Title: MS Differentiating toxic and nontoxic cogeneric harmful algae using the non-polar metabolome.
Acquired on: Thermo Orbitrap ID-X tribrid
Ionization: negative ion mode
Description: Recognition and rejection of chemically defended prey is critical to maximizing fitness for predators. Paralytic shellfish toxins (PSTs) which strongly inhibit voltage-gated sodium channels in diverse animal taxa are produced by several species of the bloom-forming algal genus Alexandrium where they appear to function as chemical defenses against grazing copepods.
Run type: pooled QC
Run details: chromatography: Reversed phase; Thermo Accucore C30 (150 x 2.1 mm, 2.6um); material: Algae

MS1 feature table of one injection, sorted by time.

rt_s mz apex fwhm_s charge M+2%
53 441.177 1.8e5 7 - -
53 511.256 1.7e5 10 - -
53 473.204 1.6e5 8 - -
53 466.194 1.6e5 8 - -
53 565.242 1.5e5 6 - -
53 409.187 1.4e5 8 - -
53 447.188 1.4e5 8 - -
53 481.222 1.3e5 8 - -
53 475.256 1.2e5 8 - -
53 379.176 1.2e5 5 - -
53 347.171 1.1e5 5 - -
53 259.156 1.1e5 6 - -
53 390.141 1.1e5 7 - -
53 357.192 4.4e5 9 - -
53 242.177 3.7e5 6 - -
53 445.208 3.4e5 7 - -
53 309.135 2.4e5 11 - -
53 515.251 2.3e5 12 - -
53 301.166 2.3e5 8 - -
53 455.229 2.3e5 11 - -
53 227.129 2.2e5 7 - -
53 165.837 2.1e5 8 - -
53 201.113 2.0e5 6 - -
53 325.166 1.8e5 12 - -
53 439.198 1.7e5 9 - -
53 453.213 1.7e5 7 - -
53 337.166 1.7e5 8 - -
53 395.171 1.6e5 6 - -
53 491.243 1.5e5 11 - -
53 585.291 1.4e5 11 - -
53 545.262 1.3e5 8 - -
53 415.153 1.3e5 4 - -
53 263.129 1.2e5 12 - -
53 435.203 1.1e5 5 - -
53 447.216 1.1e5 11 - -
53 575.271 1.1e5 3 - -
54 385.187 4.1e5 8 - -
54 327.181 3.1e5 8 - -
54 373.150 2.9e5 10 - -
54 475.219 2.6e5 10 - -
54 331.176 2.5e5 7 - -
54 315.181 2.5e5 10 - -
54 517.267 2.2e5 11 - -
54 339.181 2.2e5 8 - -
54 501.235 2.0e5 11 - -
54 513.272 1.9e5 13 - -
54 513.235 1.5e5 7 - -
54 451.198 1.2e5 6 - -
54 417.250 1.2e5 9 - -
54 601.323 1.2e5 12 - -
54 241.145 4.1e5 8 - -
54 371.207 4.1e5 11 - -
54 413.218 3.2e5 12 - -
54 285.171 3.0e5 9 - -
54 457.245 2.5e5 13 - -
54 485.240 2.4e5 9 - -
54 215.129 2.3e5 7 - -
54 529.267 1.8e5 9 - -
54 167.002 1.1e5 6 - -
54 561.247 1.1e5 7 - -
54 505.266 9.7e4 7 - -
54 575.307 9.1e4 12 - -
55 385.223 3.6e5 12 - -
55 369.192 2.8e5 10 - -
55 545.298 1.7e5 11 - -
55 239.129 1.7e5 7 - -
55 473.276 1.6e5 14 - -
55 571.312 1.6e5 11 - -
55 323.186 1.6e5 9 - -
55 395.208 1.5e5 11 - -
55 587.307 1.4e5 8 - -
55 293.140 1.4e5 9 - -
55 525.272 1.3e5 11 - -
55 583.275 1.2e5 3 - -
55 319.155 1.0e5 6 - -
55 307.122 9.8e4 3 - -
55 519.282 8.9e4 6 - -
55 617.317 8.8e4 9 - -
56 449.150 4.6e5 9 1 -
56 311.187 4.0e5 11 - -
56 443.229 3.6e5 10 - -
56 288.937 3.2e5 14 - -
56 229.145 3.0e5 8 - -
56 661.338 3.0e5 20 - -
56 415.234 2.8e5 13 - -
56 385.166 2.7e5 9 - -
56 411.239 2.5e5 20 - -
56 455.265 2.5e5 19 - -
56 487.256 2.5e5 12 - -
56 445.245 2.2e5 10 - -
56 501.271 2.2e5 15 - -
56 587.270 2.0e5 11 - -
56 709.359 2.0e5 20 - -
56 353.197 1.8e5 11 - -
56 329.197 1.8e5 11 - -
56 531.282 1.8e5 8 - -
56 359.207 1.6e5 13 - -
56 449.232 1.6e5 10 - -
56 495.261 1.5e5 12 - -
56 309.171 1.4e5 12 - -
56 431.171 1.3e5 7 - -
56 326.205 1.2e5 8 - -
56 585.328 1.1e5 12 - -
56 615.302 1.1e5 11 - -
56 561.291 1.1e5 11 - -
56 489.227 1.1e5 6 - -
56 569.259 1.1e5 10 - -
56 431.265 1.0e5 12 - -
56 629.317 9.6e4 9 - -
56 341.197 3.6e5 13 - -
56 343.212 2.7e5 14 - -
56 571.275 2.5e5 13 - -
56 425.218 2.3e5 12 - -
56 383.207 2.2e5 13 - -
56 485.276 2.1e5 18 - -
56 543.282 2.1e5 12 - -
56 387.185 2.0e5 6 - -
56 559.275 1.8e5 12 - -
56 483.261 1.6e5 12 - -
56 555.280 1.5e5 9 - -
56 489.271 1.4e5 4 - -
56 419.221 1.2e5 13 - -
56 563.262 1.1e5 13 - -
56 301.119 1.0e5 4 - -
56 363.194 1.0e5 10 - -
56 253.145 1.0e5 10 - -
56 447.260 9.1e4 5 - -
57 255.161 4.2e5 9 - -
57 267.161 1.0e5 6 - -
57 325.202 5.6e5 12 - -
57 221.082 4.5e5 7 - -
57 429.250 3.0e5 13 - -
57 397.223 2.5e5 12 - -
57 269.122 2.3e5 7 - -
57 573.291 2.3e5 12 - -
57 469.245 2.0e5 12 - -
58 313.202 4.6e5 11 1 -
58 269.176 4.5e5 12 - -
58 427.234 3.0e5 22 - -
58 471.261 2.3e5 15 - -
58 367.212 1.5e5 14 - -
58 569.296 1.1e5 12 - -
58 555.317 1.1e5 21 - -
58 575.270 9.7e4 2 - -
58 399.239 3.6e5 15 1 -
58 381.228 2.0e5 17 - -
58 515.287 1.8e5 15 - -
58 160.976 1.7e5 3 - -
58 235.134 1.2e5 7 - -
58 689.177 8.8e4 6 - -
59 441.250 2.5e5 17 - -
59 512.961 2.4e5 4 - -
59 249.153 2.3e5 5 - -
59 453.250 1.8e5 16 - -
59 359.126 1.6e5 8 - -
59 722.406 1.5e5 7 - -
59 213.150 1.4e5 7 - -
59 287.187 1.2e5 12 - -
59 599.343 1.1e5 16 - -
59 613.322 1.0e5 12 - -
59 687.180 1.0e5 4 - -
59 514.275 8.6e4 7 - -
59 357.228 3.7e5 14 1 -
59 589.334 2.9e5 6 1 -
59 213.056 2.8e5 6 - -
59 373.223 2.5e5 12 - -
59 425.255 2.3e5 20 1 -
59 527.287 1.7e5 18 - -
59 543.319 1.5e5 19 - -
59 173.435 1.3e5 14 - -
59 493.245 1.1e5 11 - -
59 501.196 8.7e4 7 - -
60 683.429 5.0e5 10 1 33
60 243.161 3.6e5 7 - -
60 413.255 3.5e5 17 - -
60 529.303 1.6e5 12 - -
60 1127.724 1.6e5 3 1 -
60 1093.763 1.5e5 4 1 -
60 632.365 1.4e5 6 - -
60 467.266 1.4e5 12 - -
60 1596.040 1.3e5 4 1 -
60 597.328 1.2e5 8 - -
60 409.223 1.1e5 12 - -
60 437.255 9.5e4 13 - -
60 684.327 8.6e4 4 - -
61 719.406 5.4e5 6 1 67
61 339.217 4.4e5 13 - -
61 355.212 3.8e5 14 - -
61 707.343 2.2e5 22 1 -
61 459.260 1.7e5 11 - -
61 511.292 1.6e5 20 - -
61 387.239 1.4e5 12 - -
61 337.202 1.2e5 10 - -
61 501.308 1.1e5 16 - -
61 672.269 1.0e5 4 - -
61 285.117 1.0e5 7 - -
61 373.202 1.0e5 14 - -
61 182.987 9.8e4 6 - -
61 370.231 9.4e4 9 - -
61 557.332 9.4e4 27 - -
61 428.274 8.8e4 14 - -
61 718.172 8.8e4 8 - -
61 383.244 3.5e5 27 1 -
61 443.265 2.3e5 18 - -
61 471.297 2.2e5 29 - -
61 281.176 2.1e5 10 - -
61 497.276 1.5e5 15 - -
61 395.244 1.5e5 16 - -
61 541.303 1.4e5 20 - -
61 401.254 1.3e5 21 - -
61 328.221 1.3e5 12 - -
61 418.973 1.2e5 6 - -
61 1101.708 1.2e5 5 - -
61 391.179 1.2e5 12 - -
61 354.236 1.2e5 10 - -
61 351.217 1.1e5 9 - -
61 456.269 8.6e4 5 - -
62 462.964 3.1e5 5 - -
62 469.281 2.1e5 21 - -
62 301.202 2.1e5 9 - -
62 371.244 2.0e5 20 - -
62 723.338 1.5e5 18 - -
62 286.211 1.1e5 8 - -
62 445.281 1.0e5 9 - -
62 1009.705 1.3e5 5 1 -
62 437.143 1.1e5 6 - -
62 340.221 1.0e5 12 - -
62 1079.747 9.5e4 14 1 -
62 345.228 8.9e4 10 - -
63 487.292 1.7e5 15 - -
63 513.308 1.7e5 32 - -
63 717.169 1.4e5 13 - -
63 191.108 1.2e5 7 - -
63 257.820 8.6e4 4 - -
63 285.207 4.9e5 10 - -
63 327.218 4.7e5 16 - -
63 457.281 2.4e5 18 - -
63 483.297 1.8e5 34 - -
63 652.319 1.5e5 9 - -
63 283.138 1.2e5 8 - -
63 515.324 9.5e4 23 - -
63 701.174 8.6e4 11 - -
63 435.206 8.6e4 10 - -
64 353.233 3.7e5 15 - -
64 369.228 3.2e5 17 - -
64 638.354 2.0e5 14 1 -
64 295.192 1.5e5 10 - -
64 525.308 1.3e5 21 - -
64 351.181 1.3e5 14 - -
64 374.245 1.2e5 8 - -
64 359.244 1.0e5 13 - -
64 479.265 9.4e4 3 - -
64 173.926 9.2e4 26 - -
64 642.290 2.5e5 10 1 35
64 439.270 2.0e5 19 - -
64 700.161 1.8e5 15 - -
64 159.975 1.7e5 39 - -
64 622.359 1.6e5 14 - -
64 1158.622 1.4e5 6 - -
64 488.239 1.1e5 5 - -
64 437.201 1.0e5 11 - -
64 569.332 1.0e5 30 - -
64 156.981 8.7e4 21 - -
65 420.251 3.0e5 8 1 -
65 257.176 2.6e5 11 - -
65 1067.702 2.4e5 11 1 -
65 315.218 1.8e5 10 - -
65 645.310 1.8e5 9 - -
65 499.292 1.7e5 23 - -
65 423.275 1.3e5 28 - -
65 409.260 1.3e5 11 - -
65 495.297 1.2e5 30 - -
65 655.338 8.8e4 8 - -
66 427.270 2.4e5 31 - -
66 534.229 2.4e5 8 - -
66 987.523 1.9e5 13 - -
66 766.297 1.0e5 9 - -
66 509.313 8.8e4 35 - -
66 493.318 1.9e5 9 - -
66 365.233 8.8e4 8 - -
67 293.176 5.5e5 7 1 -
67 699.158 4.5e5 14 - -
67 677.281 1.1e5 10 - -
67 407.169 8.8e4 6 - -
67 512.961 2.2e5 8 - -
67 453.286 1.7e5 33 - -
67 807.490 1.2e5 15 - -
67 239.129 1.2e5 7 - -
67 387.286 1.2e5 5 - -
67 539.324 1.1e5 26 - -
67 337.238 1.0e5 9 - -
68 385.259 3.2e5 22 1 -
68 443.302 1.1e5 37 - -
68 309.153 1.5e5 12 - -
68 481.281 1.1e5 18 - -
69 719.340 2.7e5 6 - -
69 342.236 2.4e5 11 - -
69 707.305 1.4e5 12 1 -
70 297.207 4.8e5 19 - -
70 168.836 3.0e5 23 - -
70 269.130 2.1e5 7 1 -
70 242.083 1.3e5 7 - -
70 442.289 9.2e4 33 - -
71 172.830 2.9e5 21 - -
71 299.223 2.3e5 12 1 -
71 671.328 1.0e5 13 - -
71 367.249 4.4e5 16 - -
72 499.172 2.6e5 9 - -
72 421.155 1.4e5 8 - -
72 1127.724 1.4e5 11 - -
72 172.832 1.3e5 18 - -
72 170.833 4.7e5 19 - -
72 174.829 1.2e5 16 - -
72 298.211 9.5e4 18 - -
73 368.252 1.1e5 18 - -
73 249.150 8.9e4 8 - -
74 785.321 1.0e5 8 1 -
74 529.339 1.0e5 35 - -
75 329.233 1.9e5 13 1 -
76 441.286 2.7e5 32 - -
76 255.197 2.4e5 9 - -
76 552.319 1.6e5 10 1 -
76 381.264 3.9e5 17 1 -
76 399.275 3.5e5 27 1 -
76 527.324 1.5e5 35 - -
76 710.324 1.3e5 9 - -
76 426.294 9.2e4 10 - -
77 467.302 1.6e5 21 - -
77 289.181 1.2e5 13 - -
77 723.375 1.2e5 22 1 -
77 429.286 9.2e4 33 - -
77 833.328 8.9e4 9 - -
77 208.098 4.7e5 7 1 -
77 1165.650 3.7e5 6 1 25
78 397.260 2.8e5 32 1 -
78 518.968 1.2e5 7 - -
78 413.291 1.9e5 29 1 -
78 585.364 1.0e5 38 - -
78 456.305 8.6e4 25 - -
79 293.140 4.6e5 8 1 -
79 787.337 3.3e5 8 1 -
79 673.344 3.0e5 9 1 -
79 971.505 1.3e5 7 1 -
79 173.436 1.2e5 11 - -
79 1393.701 9.6e4 7 1 -
79 709.321 3.8e5 9 - -
79 499.328 1.6e5 30 - -
79 711.318 1.5e5 8 - -
79 759.216 1.3e5 13 - -
79 849.308 9.9e4 8 - -
79 627.374 9.3e4 34 - -
80 215.165 1.0e5 8 - -
80 416.274 8.8e4 7 - -
81 323.223 2.7e5 11 1 -
81 501.344 9.3e4 6 - -
82 455.302 2.8e5 31 - -
82 415.270 2.5e5 13 - -
82 807.436 2.2e5 4 1 -
82 312.226 1.3e5 14 - -
82 554.333 1.3e5 10 - -
82 437.291 1.1e5 24 - -
82 192.989 1.0e5 58 - -
82 511.329 2.0e5 39 - -
82 497.313 1.6e5 33 1 -
82 541.339 1.3e5 33 - -
82 269.213 1.3e5 8 - -
82 387.275 1.1e5 10 - -
82 571.348 1.1e5 40 - -
83 343.249 3.5e5 12 1 -
83 411.275 2.4e5 29 - -
83 572.271 1.9e5 8 1 -
83 329.270 1.2e5 13 - -
83 510.280 1.0e5 9 - -
83 833.403 2.4e5 9 1 -
83 543.282 1.1e5 9 - -
83 548.254 9.7e4 7 - -
84 369.264 5.4e5 23 1 -
84 536.345 3.3e5 8 1 -
84 428.310 1.1e5 17 - -
84 226.995 9.7e4 51 - -
84 583.348 9.6e4 36 - -
84 425.291 2.8e5 40 - -
85 463.271 3.6e5 12 1 -
85 326.242 2.1e5 11 - -
85 1127.724 1.5e5 7 1 -
85 401.291 1.1e5 14 - -
85 294.216 8.7e4 8 - -
85 337.238 1.7e5 11 1 -
85 835.467 9.2e4 7 1 -
86 669.258 4.3e5 8 1 -
86 509.277 3.6e5 8 - -
86 485.313 2.1e5 27 1 -
87 821.452 4.2e5 5 1 -
87 293.213 4.2e5 7 - -
87 1065.565 1.8e5 7 1 -
87 309.207 1.6e5 12 - -
87 174.829 1.0e5 7 - -
87 1051.707 1.0e5 6 - -
87 292.200 9.2e4 8 - -
87 427.307 3.3e5 29 - -
